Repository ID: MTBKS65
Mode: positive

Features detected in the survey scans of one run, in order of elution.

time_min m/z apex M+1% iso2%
17.58 351.158 1.4e4 - -
17.58 189.018 9.5e3 - -
17.58 172.133 6.8e3 - -
17.61 540.604 1.2e4 - -
17.61 199.029 9.7e3 - -
17.61 810.452 9.3e3 - -
17.66 308.000 1.1e4 - -
17.75 1124.679 3.8e4 47 -
17.75 876.259 2.6e4 - -
17.75 434.189 9.8e3 - -
17.75 378.018 5.4e3 - -
17.78 249.206 1.9e4 - -
17.78 812.418 1.2e4 - -
17.81 381.035 2.0e4 - -
17.81 304.646 8.0e3 - -
17.81 1123.600 7.8e3 - -
17.81 811.881 6.6e3 - -
17.85 198.185 1.4e4 - -
17.85 223.623 1.3e4 - -
17.85 189.020 9.1e3 - -
17.90 1147.756 1.7e4 - -
17.90 308.000 1.7e4 - -
17.90 567.210 1.5e4 - -
17.90 377.045 7.2e3 - -
17.93 531.170 2.1e4 - -
17.93 224.185 1.8e4 - -
17.93 382.029 1.7e4 - -
17.93 195.087 1.3e4 - -
17.93 391.284 1.2e4 - -
17.93 172.133 9.2e3 - -
17.96 1495.706 1.6e4 - -
17.96 188.019 1.5e4 - -
17.96 1139.650 1.3e4 - -
17.96 559.362 7.1e3 - -
17.99 378.039 3.5e4 - -
17.99 199.029 1.2e4 - -
18.03 1146.752 3.2e4 - -
18.03 188.016 1.6e4 - -
18.03 189.015 1.2e4 - -
18.06 304.645 8.2e3 - -
